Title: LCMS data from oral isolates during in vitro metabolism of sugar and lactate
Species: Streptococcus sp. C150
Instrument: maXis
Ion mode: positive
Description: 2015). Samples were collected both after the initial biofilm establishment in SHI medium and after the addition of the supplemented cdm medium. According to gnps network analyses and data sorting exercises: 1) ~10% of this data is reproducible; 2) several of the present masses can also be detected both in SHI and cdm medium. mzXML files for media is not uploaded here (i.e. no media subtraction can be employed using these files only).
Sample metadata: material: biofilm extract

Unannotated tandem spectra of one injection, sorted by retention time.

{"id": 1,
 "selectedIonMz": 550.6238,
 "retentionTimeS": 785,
 "peaks": [[135.0078, 10], [148.0768, 13], [184.9015, 9], [204.0574, 9], [286.9632, 12], [298.3491, 14], [309.9959, 10], [310.9217, 12], [329.2320, 8], [403.2589, 10], [403.8226, 11], [518.8472, 11], [543.8895, 8], [550.6286, 100]]}

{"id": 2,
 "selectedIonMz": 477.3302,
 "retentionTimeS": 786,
 "peaks": [[135.0003, 17], [136.0016, 17], [149.0593, 17], [241.2097, 20], [270.9785, 51], [272.1960, 18], [275.8958, 17], [321.0750, 17], [330.2475, 22], [343.0236, 18], [343.9125, 20], [391.3032, 22], [475.3197, 100], [477.3307, 73]]}

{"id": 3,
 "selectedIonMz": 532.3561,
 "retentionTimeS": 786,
 "peaks": [[129.9866, 3], [135.0013, 4], [240.1295, 2], [243.9398, 2], [261.9194, 2], [270.9745, 2], [301.1012, 2], [329.2504, 3], [394.8909, 3], [426.3247, 2], [463.7888, 3], [529.4250, 2], [530.3961, 2], [532.3578, 100]]}

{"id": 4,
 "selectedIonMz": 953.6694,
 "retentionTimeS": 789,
 "peaks": [[226.9502, 21], [286.9568, 8], [327.9157, 9], [352.9139, 9], [440.4149, 8], [461.9262, 8], [595.9157, 8], [638.5706, 9], [668.8450, 8], [679.7753, 9], [697.9369, 8], [780.9271, 8], [821.6666, 8], [953.6755, 100]]}

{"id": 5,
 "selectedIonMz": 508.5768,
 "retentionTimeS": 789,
 "peaks": [[107.9694, 10], [226.9492, 7], [234.8938, 7], [259.0894, 11], [270.3181, 8], [313.9792, 9], [379.3109, 8], [396.4107, 8], [439.1502, 9], [441.3571, 12], [469.3557, 8], [478.3495, 8], [478.8981, 8], [508.5819, 100]]}

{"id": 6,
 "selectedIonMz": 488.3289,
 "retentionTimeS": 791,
 "peaks": [[135.0056, 5], [176.9064, 6], [200.9522, 10], [216.9166, 7], [226.9498, 9], [318.9321, 6], [361.7584, 7], [380.2687, 6], [401.2276, 5], [404.9076, 6], [421.8980, 6], [441.9781, 7], [442.3506, 6], [488.3305, 100]]}

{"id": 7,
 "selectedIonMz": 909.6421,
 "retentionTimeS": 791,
 "peaks": [[107.9611, 8], [150.1256, 9], [200.2010, 12], [226.9504, 19], [305.9866, 7], [310.9536, 8], [312.9924, 8], [362.9366, 9], [465.2040, 9], [540.3267, 10], [596.8438, 9], [634.8692, 11], [684.1459, 7], [909.6500, 100]]}

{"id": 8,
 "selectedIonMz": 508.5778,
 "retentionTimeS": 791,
 "peaks": [[135.0033, 9], [145.0388, 9], [227.1441, 10], [236.9357, 8], [256.3020, 8], [370.9271, 8], [374.0460, 8], [397.3185, 9], [465.2770, 8], [468.3515, 8], [469.0021, 9], [506.5667, 8], [507.0025, 8], [508.5807, 100]]}

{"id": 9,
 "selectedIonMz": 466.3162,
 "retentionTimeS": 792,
 "peaks": [[135.0050, 9], [135.1141, 10], [144.0742, 9], [201.1648, 9], [215.0735, 8], [216.9192, 9], [262.9344, 7], [265.9674, 9], [268.0123, 8], [282.8780, 8], [423.3047, 7], [436.2180, 7], [439.0867, 9], [466.3156, 100]]}

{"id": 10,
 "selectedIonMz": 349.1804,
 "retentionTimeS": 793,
 "peaks": [[150.1253, 10], [214.9918, 8], [262.9473, 10], [304.1125, 15], [308.9524, 14], [311.1988, 13], [320.1482, 10], [347.3013, 12], [349.1822, 100]]}

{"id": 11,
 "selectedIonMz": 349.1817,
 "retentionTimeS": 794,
 "peaks": [[150.1279, 13], [214.9716, 13], [291.2269, 10], [307.2550, 14], [347.2906, 8], [349.1840, 100]]}

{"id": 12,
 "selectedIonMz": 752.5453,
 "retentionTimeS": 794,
 "peaks": [[182.0145, 9], [184.0786, 9], [234.1835, 9], [270.9778, 9], [301.1447, 11], [301.2149, 10], [360.3212, 15], [370.9460, 9], [413.2632, 100], [414.2677, 34], [415.2693, 9], [549.8821, 9], [749.5159, 13], [750.5444, 11]]}

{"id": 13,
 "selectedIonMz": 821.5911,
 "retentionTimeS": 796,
 "peaks": [[184.0764, 5], [281.9654, 6], [360.3199, 7], [453.3175, 6], [481.3639, 6], [498.9016, 6], [507.3162, 6], [551.5286, 5], [620.8761, 7], [638.5874, 7], [688.5620, 6], [695.3626, 6], [764.5731, 6], [821.5954, 100]]}

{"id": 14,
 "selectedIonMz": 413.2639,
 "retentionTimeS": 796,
 "peaks": [[107.9672, 6], [109.1014, 5], [171.0916, 5], [184.0744, 6], [275.9191, 6], [301.1394, 11], [395.2661, 7], [410.4367, 5], [410.4697, 8], [410.5052, 7], [411.1830, 5], [411.3398, 5], [411.4762, 9], [413.2664, 100]]}

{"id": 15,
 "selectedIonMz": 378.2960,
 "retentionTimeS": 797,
 "peaks": [[134.9998, 6], [158.9590, 6], [175.9521, 4], [198.1533, 6], [226.9449, 7], [227.9576, 4], [243.9376, 4], [244.0712, 4], [250.9280, 5], [317.2885, 6], [336.9872, 6], [338.3513, 11], [376.2083, 5], [378.2973, 100]]}

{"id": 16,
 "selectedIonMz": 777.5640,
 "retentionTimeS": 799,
 "peaks": [[135.0049, 25], [146.9835, 17], [184.0711, 23], [196.0940, 13], [310.8482, 19], [334.3033, 14], [361.3382, 13], [362.9230, 13], [491.9247, 13], [575.5464, 15], [648.4755, 13], [775.5336, 22], [775.5809, 18], [777.5676, 100]]}

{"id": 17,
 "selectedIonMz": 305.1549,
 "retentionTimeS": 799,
 "peaks": [[136.1201, 5], [175.0240, 5], [300.0520, 6], [303.1434, 6], [303.1905, 5], [303.2216, 7], [305.1569, 100]]}

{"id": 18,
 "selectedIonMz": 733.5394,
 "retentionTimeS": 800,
 "peaks": [[135.0031, 17], [158.9655, 15], [184.0718, 16], [226.9543, 16], [234.8907, 10], [244.9863, 10], [472.9014, 16], [589.5518, 11], [590.5577, 11], [591.5684, 34], [592.5570, 13], [730.5723, 21], [731.5743, 15], [733.5440, 100]]}

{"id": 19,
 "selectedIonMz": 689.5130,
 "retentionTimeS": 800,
 "peaks": [[158.9623, 11], [185.9830, 6], [202.9928, 7], [265.9544, 12], [315.1898, 6], [330.9064, 8], [336.9175, 6], [406.9686, 7], [430.9214, 10], [530.1328, 6], [551.5146, 6], [625.8749, 6], [686.4416, 9], [689.5177, 100]]}

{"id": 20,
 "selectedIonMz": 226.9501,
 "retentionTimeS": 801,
 "peaks": [[90.9726, 40], [98.9608, 51], [109.0973, 38], [111.1146, 48], [129.1506, 59], [145.9567, 61], [158.9609, 100], [167.0599, 54], [182.1596, 39], [185.1020, 39], [208.1691, 38], [209.1207, 49], [210.1119, 74], [225.1437, 57]]}

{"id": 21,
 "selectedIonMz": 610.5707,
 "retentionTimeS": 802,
 "peaks": [[134.9990, 13], [150.1294, 16], [240.2281, 11], [255.2288, 13], [270.9731, 15], [283.2602, 100], [284.2646, 33], [285.1693, 11], [312.3027, 13], [336.9269, 23], [351.8453, 12], [472.9038, 12], [608.5973, 16], [610.5756, 31]]}

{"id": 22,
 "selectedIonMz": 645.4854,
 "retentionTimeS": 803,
 "peaks": [[129.9866, 6], [150.1257, 6], [216.9220, 9], [226.9583, 6], [245.9500, 6], [287.9658, 6], [311.9267, 6], [361.2553, 7], [595.9838, 7], [601.5111, 6], [612.5979, 7], [643.3708, 6], [643.5623, 6], [645.4913, 100]]}

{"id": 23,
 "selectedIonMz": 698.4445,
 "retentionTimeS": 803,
 "peaks": [[135.0026, 45], [182.1866, 14], [226.9489, 22], [261.1277, 15], [270.9807, 20], [271.1696, 12], [424.8877, 14], [447.8849, 14], [449.4109, 14], [529.8765, 14], [537.5272, 15], [566.8879, 14], [632.8453, 14], [698.4490, 100]]}

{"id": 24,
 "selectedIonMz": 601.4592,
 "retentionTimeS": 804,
 "peaks": [[134.9991, 11], [136.0067, 6], [244.9838, 8], [254.9771, 7], [259.9124, 6], [303.2294, 7], [394.8913, 8], [422.3406, 6], [512.4315, 6], [532.9513, 8], [538.1096, 7], [599.4824, 9], [599.6392, 6], [601.4636, 100]]}

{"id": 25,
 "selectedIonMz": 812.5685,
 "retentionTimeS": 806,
 "peaks": [[135.1028, 5], [146.9820, 5], [150.1276, 100], [151.1310, 13], [184.0736, 16], [809.5824, 4], [810.5917, 5]]}

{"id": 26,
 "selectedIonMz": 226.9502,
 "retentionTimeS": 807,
 "peaks": [[95.0854, 43], [97.0970, 57], [98.9628, 41], [116.9521, 36], [116.9760, 42], [145.9510, 44], [158.9660, 100], [167.1371, 50], [168.0724, 58], [173.1283, 33], [184.0691, 32], [185.2076, 41], [201.9677, 45], [225.1867, 41]]}

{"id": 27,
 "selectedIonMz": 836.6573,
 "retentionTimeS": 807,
 "peaks": [[135.0026, 8], [173.0366, 9], [173.0766, 100], [174.0809, 16], [175.1213, 20], [184.0715, 17], [640.6291, 8], [652.5960, 15], [653.5993, 8], [702.8580, 11], [776.6127, 9], [778.6055, 12], [834.6542, 9], [836.6583, 37]]}

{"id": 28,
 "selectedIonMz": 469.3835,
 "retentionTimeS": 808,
 "peaks": [[129.9864, 12], [134.9985, 6], [185.2047, 5], [200.9590, 15], [214.2456, 5], [265.9584, 5], [270.3210, 5], [294.9372, 5], [336.9212, 7], [401.0000, 6], [466.3854, 5], [466.5303, 9], [467.5391, 9], [469.3847, 100]]}

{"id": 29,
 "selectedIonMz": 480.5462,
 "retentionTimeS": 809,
 "peaks": [[135.0007, 11], [214.9570, 11], [226.9518, 12], [256.3032, 13], [291.8895, 14], [321.1142, 13], [416.2021, 10], [423.3746, 11], [439.1288, 12], [477.2221, 10], [478.2520, 11], [478.3431, 22], [478.7450, 12], [480.5510, 100]]}

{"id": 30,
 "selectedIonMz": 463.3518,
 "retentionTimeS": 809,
 "peaks": [[135.0019, 19], [190.0461, 22], [219.9755, 17], [226.9537, 15], [257.9339, 25], [266.9677, 18], [325.2143, 16], [326.9033, 15], [345.1353, 15], [378.9654, 16], [425.3487, 15], [461.2713, 16], [461.3320, 43], [463.3530, 100]]}

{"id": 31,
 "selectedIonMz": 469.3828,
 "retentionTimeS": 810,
 "peaks": [[129.9888, 9], [184.2176, 14], [200.9536, 10], [226.9491, 10], [268.2981, 14], [283.2568, 11], [312.2816, 11], [382.7643, 10], [466.4411, 9], [466.5308, 14], [467.3355, 15], [467.4972, 11], [467.5386, 14], [469.3847, 100]]}

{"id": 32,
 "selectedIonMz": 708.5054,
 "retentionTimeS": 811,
 "peaks": [[439.2055, 93], [495.2667, 83], [496.2701, 45], [497.2693, 15], [551.3294, 59], [552.3329, 26], [553.3370, 14], [563.5371, 13], [564.5425, 40], [607.3923, 18], [663.4456, 93], [664.4595, 51], [665.4518, 19], [708.5119, 100]]}

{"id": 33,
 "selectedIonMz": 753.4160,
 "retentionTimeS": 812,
 "peaks": [[158.9703, 13], [200.9497, 13], [226.9500, 15], [265.2513, 12], [333.2719, 15], [364.9612, 12], [401.8468, 13], [480.8828, 15], [556.8665, 16], [685.4329, 100], [686.4365, 79], [687.4366, 16], [749.5221, 15], [750.5406, 33]]}

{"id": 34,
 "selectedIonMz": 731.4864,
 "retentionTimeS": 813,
 "peaks": [[158.9603, 11], [184.0709, 9], [200.9555, 6], [588.5607, 8], [589.5544, 13], [685.4396, 7], [686.4434, 100], [687.4434, 99], [688.4500, 18], [727.4603, 7], [727.5397, 6], [727.9776, 9], [728.5657, 5], [731.4922, 10]]}

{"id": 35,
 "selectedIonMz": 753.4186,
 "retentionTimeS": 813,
 "peaks": [[152.9754, 11], [184.0768, 10], [216.9239, 14], [354.8878, 11], [439.9065, 10], [446.2531, 11], [548.8832, 11], [685.4377, 100], [686.4359, 62], [687.4484, 33], [750.5239, 10], [750.5796, 13], [751.5440, 11], [753.4189, 23]]}

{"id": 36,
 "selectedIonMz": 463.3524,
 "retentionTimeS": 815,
 "peaks": [[121.9816, 6], [129.9935, 6], [135.0012, 6], [200.9552, 6], [226.9498, 7], [242.2776, 7], [243.9393, 8], [270.9668, 6], [327.8440, 6], [381.7067, 7], [393.8832, 8], [435.2724, 6], [461.3392, 8], [463.3567, 100]]}

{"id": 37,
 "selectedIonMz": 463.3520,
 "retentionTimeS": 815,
 "peaks": [[200.9580, 13], [214.2171, 7], [226.9523, 6], [243.9443, 8], [256.9734, 7], [260.9415, 8], [268.9623, 8], [270.9779, 6], [323.2120, 7], [346.3611, 6], [402.7366, 9], [461.3366, 12], [461.4137, 7], [463.3558, 100]]}

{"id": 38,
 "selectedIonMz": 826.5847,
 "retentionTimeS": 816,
 "peaks": [[135.0058, 8], [161.1102, 16], [162.1270, 10], [164.1043, 9], [164.1432, 100], [165.1470, 11], [226.9507, 10], [243.9426, 8], [264.2687, 21], [282.2787, 8], [292.3030, 8], [648.6290, 9], [686.4393, 12], [811.6670, 7]]}

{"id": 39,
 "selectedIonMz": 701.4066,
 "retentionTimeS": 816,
 "peaks": [[124.0122, 17], [149.1302, 14], [158.9676, 14], [226.9509, 33], [231.2088, 15], [265.2478, 16], [323.2907, 25], [443.3356, 18], [472.8380, 16], [498.9006, 19], [563.5389, 65], [698.6489, 15], [699.5789, 16], [701.4076, 100]]}

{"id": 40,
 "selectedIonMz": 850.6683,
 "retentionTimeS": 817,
 "peaks": [[149.1249, 9], [150.1273, 6], [188.1475, 5], [189.1383, 100], [190.1460, 17], [200.9513, 5], [282.2703, 5], [296.8828, 6], [332.8687, 6], [457.3531, 6], [462.8901, 6], [655.5768, 5], [749.5002, 6], [850.6766, 58]]}

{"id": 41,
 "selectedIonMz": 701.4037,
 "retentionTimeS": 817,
 "peaks": [[144.0963, 12], [146.9823, 12], [150.1260, 12], [225.2589, 13], [226.9565, 18], [336.2213, 11], [362.9363, 16], [430.9147, 12], [481.9221, 12], [563.5435, 100], [564.5370, 25], [682.4308, 11], [699.5903, 16], [701.4136, 20]]}

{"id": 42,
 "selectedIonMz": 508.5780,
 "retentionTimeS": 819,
 "peaks": [[135.0058, 5], [144.0795, 4], [159.9679, 5], [256.2943, 5], [268.3033, 5], [283.2690, 5], [369.8782, 5], [381.3335, 5], [464.3568, 6], [464.7928, 5], [505.3109, 6], [505.5032, 4], [506.5598, 4], [508.5798, 100]]}

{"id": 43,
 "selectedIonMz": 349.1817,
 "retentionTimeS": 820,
 "peaks": [[150.1210, 6], [158.9701, 10], [163.0790, 16], [197.9801, 10], [259.1634, 10], [281.0042, 10], [305.1626, 4], [347.2840, 9], [349.1833, 100]]}

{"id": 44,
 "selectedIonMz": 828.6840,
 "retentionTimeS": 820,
 "peaks": [[158.9636, 18], [164.1418, 100], [165.1467, 48], [184.0733, 22], [226.9517, 13], [252.2708, 19], [264.2702, 35], [265.2672, 17], [266.2827, 16], [630.6218, 14], [648.6287, 19], [810.6814, 17], [811.6804, 17], [812.6846, 17]]}

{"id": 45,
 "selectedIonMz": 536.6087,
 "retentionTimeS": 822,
 "peaks": [[225.0321, 11], [246.1566, 11], [265.9642, 22], [282.2729, 16], [284.3239, 11], [287.9699, 13], [296.3345, 13], [312.9335, 10], [492.5490, 10], [498.3921, 13], [518.5591, 16], [533.3681, 11], [534.5563, 18], [536.6102, 100]]}

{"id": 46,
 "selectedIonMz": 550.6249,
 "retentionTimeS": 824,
 "peaks": [[150.1237, 5], [158.9579, 5], [297.3291, 5], [298.3484, 11], [305.1006, 7], [345.0112, 4], [481.3853, 5], [483.0067, 5], [491.4985, 4], [511.3203, 6], [534.5715, 5], [535.5189, 4], [547.3736, 5], [550.6277, 100]]}

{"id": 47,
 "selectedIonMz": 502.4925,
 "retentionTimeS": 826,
 "peaks": [[90.9740, 5], [217.0462, 5], [236.9302, 5], [299.9667, 6], [304.0375, 5], [439.9482, 5], [461.3383, 8], [462.3386, 12], [463.3575, 23], [464.4243, 5], [499.2726, 14], [500.2759, 10], [500.3487, 5], [502.4955, 100]]}

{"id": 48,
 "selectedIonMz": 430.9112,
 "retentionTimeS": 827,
 "peaks": [[103.0533, 11], [158.9672, 16], [164.9270, 9], [185.1701, 9], [197.1886, 12], [217.0344, 9], [217.0755, 8], [219.1771, 15], [226.9526, 100], [250.0027, 8], [362.9337, 11], [366.1065, 8], [428.2962, 9], [429.3224, 14]]}

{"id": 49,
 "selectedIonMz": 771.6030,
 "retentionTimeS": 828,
 "peaks": [[158.9664, 25], [184.0757, 22], [212.9635, 22], [226.9528, 100], [244.9775, 19], [261.1313, 22], [290.1520, 21], [372.9506, 25], [379.9397, 25], [568.3655, 20], [598.4798, 19], [768.2222, 19], [768.5532, 30], [771.6086, 33]]}

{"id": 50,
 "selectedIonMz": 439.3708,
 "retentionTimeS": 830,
 "peaks": [[116.1102, 11], [129.9884, 10], [135.0127, 9], [140.0516, 9], [158.9600, 8], [180.1749, 9], [216.9220, 20], [217.9293, 7], [226.9505, 11], [247.0156, 8], [369.3500, 9], [398.9630, 9], [437.2804, 7], [439.3718, 100]]}

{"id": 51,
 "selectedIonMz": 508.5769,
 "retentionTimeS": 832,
 "peaks": [[120.9419, 3], [170.0134, 4], [226.9508, 4], [256.2649, 3], [256.3051, 5], [257.2682, 5], [257.3001, 4], [270.3144, 3], [283.2617, 4], [311.9940, 4], [443.8891, 4], [464.3555, 3], [465.3719, 8], [508.5812, 100]]}

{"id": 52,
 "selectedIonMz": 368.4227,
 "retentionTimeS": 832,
 "peaks": [[105.0693, 5], [135.1192, 6], [149.1349, 5], [151.1494, 4], [201.1628, 4], [216.9200, 5], [244.2583, 6], [257.2256, 6], [324.3222, 8], [349.3439, 10], [351.3572, 5], [366.1749, 7], [366.3772, 40], [368.4244, 100]]}

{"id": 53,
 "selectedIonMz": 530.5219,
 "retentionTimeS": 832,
 "peaks": [[135.0036, 30], [158.9631, 18], [226.9491, 28], [260.9576, 16], [268.9591, 16], [270.9819, 23], [396.9319, 17], [459.4025, 18], [462.3445, 18], [463.3587, 29], [496.3056, 20], [528.4318, 16], [528.5440, 24], [530.5273, 100]]}

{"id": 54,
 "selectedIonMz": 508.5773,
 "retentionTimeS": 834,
 "peaks": [[102.0927, 3], [238.2555, 3], [256.2640, 6], [270.3209, 5], [284.3001, 3], [284.9550, 3], [285.9369, 3], [298.9164, 4], [302.9454, 3], [306.9316, 3], [355.0791, 3], [465.3700, 5], [506.5478, 3], [508.5808, 100]]}

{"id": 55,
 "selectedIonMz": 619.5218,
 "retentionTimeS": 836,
 "peaks": [[151.1494, 59], [185.9780, 54], [200.9512, 55], [265.0858, 63], [269.9342, 66], [282.2702, 53], [318.9967, 70], [331.9588, 59], [393.9688, 53], [395.9632, 54], [558.0156, 80], [558.3936, 57], [617.5176, 65], [619.5284, 100]]}

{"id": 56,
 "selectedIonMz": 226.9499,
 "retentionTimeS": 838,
 "peaks": [[97.1026, 56], [121.1037, 65], [152.0606, 68], [158.9587, 100], [164.1402, 45], [184.2030, 63], [197.1014, 35], [197.1210, 42], [208.1691, 49], [211.1314, 39], [212.7946, 42], [225.1358, 45]]}

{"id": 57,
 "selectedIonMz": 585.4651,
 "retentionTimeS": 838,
 "peaks": [[107.0922, 10], [135.0024, 17], [136.1155, 11], [150.1265, 14], [177.1103, 9], [265.9641, 8], [295.1562, 8], [314.9990, 9], [315.0273, 10], [380.0630, 8], [474.9453, 9], [553.3549, 8], [582.3705, 8], [585.4680, 100]]}

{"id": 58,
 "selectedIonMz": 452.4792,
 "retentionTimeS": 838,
 "peaks": [[133.0196, 8], [135.0051, 17], [167.0727, 8], [214.9659, 8], [228.2359, 17], [229.2335, 8], [247.0121, 8], [256.2595, 22], [404.2110, 8], [450.1999, 10], [450.2422, 7], [450.3731, 8], [450.7491, 9], [452.4837, 100]]}

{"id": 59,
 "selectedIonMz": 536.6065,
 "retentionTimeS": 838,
 "peaks": [[134.9986, 12], [150.9974, 10], [158.9648, 9], [182.9690, 8], [184.8899, 9], [265.9578, 26], [270.9774, 10], [288.2764, 10], [299.2769, 11], [381.3056, 12], [401.9415, 11], [533.4537, 12], [533.5502, 9], [536.6109, 100]]}

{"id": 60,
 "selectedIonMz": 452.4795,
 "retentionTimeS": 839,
 "peaks": [[181.0868, 5], [184.8881, 7], [200.1953, 6], [216.9195, 6], [228.2346, 6], [229.2275, 7], [229.9572, 6], [250.9221, 5], [256.2662, 14], [256.9059, 6], [257.2570, 6], [334.8825, 5], [413.3854, 5], [452.4822, 100]]}

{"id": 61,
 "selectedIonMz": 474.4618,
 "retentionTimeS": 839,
 "peaks": [[130.9914, 18], [135.0001, 46], [162.0206, 15], [200.9512, 28], [218.9203, 13], [270.9786, 27], [271.9763, 14], [336.9303, 14], [340.9555, 15], [433.3692, 13], [471.3289, 17], [472.2471, 18], [472.3334, 12], [474.4630, 100]]}

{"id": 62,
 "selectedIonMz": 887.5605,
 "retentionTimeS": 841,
 "peaks": [[135.0018, 22], [232.9151, 18], [244.9736, 21], [270.9792, 14], [421.9017, 15], [561.5425, 14], [659.3694, 20], [725.5817, 14], [726.5201, 24], [822.6396, 25], [823.6465, 26], [851.0525, 15], [885.6993, 16], [887.5640, 100]]}

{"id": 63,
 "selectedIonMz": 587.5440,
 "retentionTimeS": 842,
 "peaks": [[136.1153, 8], [226.9548, 8], [243.1670, 10], [270.9757, 8], [273.2607, 7], [284.2454, 7], [292.8864, 9], [314.9994, 9], [352.9095, 7], [447.9176, 9], [522.9530, 7], [542.9984, 7], [585.4713, 31], [587.5456, 100]]}

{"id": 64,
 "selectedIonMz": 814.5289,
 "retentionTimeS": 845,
 "peaks": [[150.1275, 100], [184.0781, 12], [216.9212, 13], [226.9489, 18], [234.9482, 11], [271.9848, 11], [282.0417, 10], [372.9645, 10], [674.4138, 12], [688.6202, 12], [811.6663, 18], [812.6311, 22], [812.7084, 10], [814.5320, 15]]}

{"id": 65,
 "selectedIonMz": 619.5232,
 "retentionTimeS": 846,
 "peaks": [[148.9620, 33], [267.1757, 36], [292.9272, 34], [315.0127, 38], [335.1624, 36], [391.9804, 36], [395.9680, 46], [457.9762, 44], [476.0024, 47], [477.9900, 77], [486.9355, 45], [540.0034, 90], [616.4678, 41], [619.5223, 100]]}

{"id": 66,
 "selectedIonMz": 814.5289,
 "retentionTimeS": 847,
 "peaks": [[146.9817, 17], [150.1278, 79], [151.1342, 40], [173.0782, 19], [184.0709, 67], [270.9771, 40], [351.2253, 16], [516.9626, 17], [649.4025, 19], [679.9191, 16], [748.5261, 17], [805.2324, 17], [811.6077, 19], [814.5280, 100]]}

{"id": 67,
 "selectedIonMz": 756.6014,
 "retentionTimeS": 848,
 "peaks": [[135.0018, 14], [227.1286, 13], [233.0120, 12], [306.9825, 13], [422.8952, 15], [455.3486, 12], [619.5234, 24], [620.5466, 18], [688.6220, 100], [689.6240, 36], [712.3812, 15], [721.4964, 12], [753.5684, 23], [753.6280, 15]]}

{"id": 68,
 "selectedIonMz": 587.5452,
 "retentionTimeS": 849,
 "peaks": [[120.9874, 5], [135.0031, 10], [193.9203, 5], [226.9445, 5], [227.8610, 5], [266.1713, 5], [314.9949, 5], [319.0487, 5], [367.0727, 5], [382.9972, 5], [424.4764, 5], [450.9871, 7], [585.4812, 13], [587.5436, 100]]}

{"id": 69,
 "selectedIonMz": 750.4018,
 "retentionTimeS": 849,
 "peaks": [[167.9766, 15], [270.9788, 18], [401.2268, 16], [406.9418, 17], [474.9448, 16], [502.0127, 14], [653.3163, 14], [689.6630, 13], [709.3796, 100], [710.3812, 46], [711.3783, 82], [712.3770, 36], [748.5292, 33], [748.6534, 19]]}

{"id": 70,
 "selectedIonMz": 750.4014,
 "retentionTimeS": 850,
 "peaks": [[135.0053, 4], [136.1106, 4], [428.8629, 4], [655.3293, 4], [693.3444, 9], [694.3517, 8], [696.3452, 4], [709.3782, 100], [709.5330, 7], [710.3805, 48], [711.3774, 50], [712.3828, 10], [748.5533, 4], [750.4058, 5]]}

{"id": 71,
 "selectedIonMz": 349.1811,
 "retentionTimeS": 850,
 "peaks": [[107.9650, 10], [164.1374, 12], [226.9457, 9], [241.0426, 13], [301.2041, 5], [344.9390, 8], [346.8564, 9], [347.2939, 7], [347.3331, 7], [349.1815, 100]]}

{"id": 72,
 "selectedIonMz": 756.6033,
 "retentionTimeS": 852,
 "peaks": [[146.9865, 12], [152.1340, 7], [159.1126, 6], [270.9750, 9], [620.5156, 8], [688.6237, 29], [689.6200, 15], [696.3566, 10], [698.4822, 8], [711.3814, 60], [712.3799, 100], [713.3776, 22], [752.5639, 8], [753.6443, 6]]}

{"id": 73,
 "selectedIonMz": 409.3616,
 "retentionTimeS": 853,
 "peaks": [[107.9671, 8], [135.0025, 45], [135.1164, 11], [136.0062, 9], [184.8797, 7], [206.9445, 7], [216.9310, 9], [217.1186, 7], [218.9171, 8], [270.9754, 19], [271.9759, 17], [345.0649, 8], [407.2291, 9], [409.3641, 100]]}

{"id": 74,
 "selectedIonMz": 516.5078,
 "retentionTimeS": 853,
 "peaks": [[135.0031, 17], [158.9613, 20], [226.9510, 13], [242.9251, 12], [306.9757, 11], [312.9920, 15], [361.9586, 11], [381.9816, 15], [382.0555, 16], [382.9819, 11], [432.9655, 18], [514.3371, 11], [514.5399, 14], [516.5096, 100]]}

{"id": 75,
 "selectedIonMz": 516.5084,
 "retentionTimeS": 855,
 "peaks": [[135.0026, 22], [175.9571, 12], [176.0627, 11], [226.9491, 33], [243.9361, 9], [244.9796, 12], [266.2785, 9], [362.9321, 15], [379.9227, 10], [388.8580, 9], [438.3739, 10], [447.9167, 13], [514.5414, 10], [516.5076, 100]]}

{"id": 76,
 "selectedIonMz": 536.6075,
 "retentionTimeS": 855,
 "peaks": [[129.9863, 15], [135.0053, 16], [144.9235, 18], [226.9476, 14], [265.9654, 20], [268.2991, 16], [285.3335, 15], [314.9950, 17], [360.9632, 18], [397.3614, 14], [471.9279, 15], [494.5159, 41], [533.5387, 17], [536.6107, 100]]}

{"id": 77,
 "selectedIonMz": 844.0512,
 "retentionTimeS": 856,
 "peaks": [[151.1318, 14], [174.9317, 12], [200.9731, 13], [217.0835, 12], [270.9778, 20], [559.4551, 12], [661.8878, 13], [710.7548, 12], [775.5409, 21], [776.8380, 12], [779.5417, 12], [841.5850, 12], [841.6818, 15], [844.0560, 100]]}

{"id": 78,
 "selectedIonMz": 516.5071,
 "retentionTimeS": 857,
 "peaks": [[135.0036, 18], [175.0267, 8], [175.0662, 8], [226.9498, 17], [243.9474, 12], [244.9458, 10], [244.9869, 8], [269.1086, 8], [270.3213, 8], [270.9726, 8], [309.9851, 7], [315.0061, 20], [449.9508, 8], [516.5063, 100]]}

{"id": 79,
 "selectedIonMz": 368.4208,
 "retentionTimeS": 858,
 "peaks": [[164.9137, 8], [285.0113, 6], [299.2184, 6], [301.1701, 7], [307.9881, 6], [325.2037, 9], [328.2363, 7], [329.2339, 6], [353.1755, 8], [365.4166, 6], [366.1855, 12], [366.2198, 8], [366.4064, 6], [368.4248, 100]]}

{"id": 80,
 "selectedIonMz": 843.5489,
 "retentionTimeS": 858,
 "peaks": [[226.9558, 28], [244.9707, 17], [265.9612, 20], [316.2011, 20], [437.8539, 17], [439.9132, 16], [566.8754, 17], [575.3699, 17], [678.7686, 18], [704.6102, 19], [775.5346, 23], [821.5521, 16], [826.3393, 17], [843.5543, 100]]}

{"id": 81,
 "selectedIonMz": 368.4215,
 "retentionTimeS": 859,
 "peaks": [[158.9599, 6], [162.9975, 6], [230.9786, 7], [233.0217, 8], [252.8740, 11], [298.9879, 8], [301.0770, 9], [301.2094, 7], [324.1675, 7], [324.2858, 8], [326.1737, 8], [327.2313, 7], [365.6527, 7], [368.4231, 100]]}

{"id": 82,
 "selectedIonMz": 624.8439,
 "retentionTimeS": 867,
 "peaks": [[135.0030, 12], [158.9591, 14], [216.9209, 21], [226.9495, 16], [289.9618, 13], [340.2101, 14], [351.9599, 11], [362.9216, 13], [394.9737, 11], [420.8807, 12], [428.9051, 11], [540.0084, 25], [622.0279, 100], [623.0303, 15]]}

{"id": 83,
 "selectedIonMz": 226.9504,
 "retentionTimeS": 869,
 "peaks": [[111.1162, 80], [128.1438, 67], [142.1223, 58], [142.1602, 71], [158.9620, 100], [166.1685, 66], [171.0917, 71], [184.2068, 70], [185.2076, 53], [198.1114, 61], [211.1286, 59], [224.1039, 51], [225.1327, 86], [225.2016, 41]]}

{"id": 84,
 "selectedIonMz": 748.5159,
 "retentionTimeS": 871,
 "peaks": [[158.9624, 23], [167.9770, 31], [216.9202, 29], [226.9533, 38], [270.9777, 20], [472.8984, 14], [474.9365, 25], [589.5620, 17], [693.3431, 20], [706.4733, 14], [709.3797, 100], [710.3806, 50], [711.3785, 23], [748.5214, 81]]}

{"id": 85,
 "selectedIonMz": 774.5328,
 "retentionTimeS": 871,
 "peaks": [[158.9613, 17], [167.9760, 22], [185.9919, 11], [195.0965, 10], [226.9470, 42], [329.2269, 14], [430.9062, 27], [498.8939, 10], [566.8829, 15], [731.4874, 11], [771.4939, 13], [772.5145, 13], [772.6966, 10], [774.5335, 100]]}
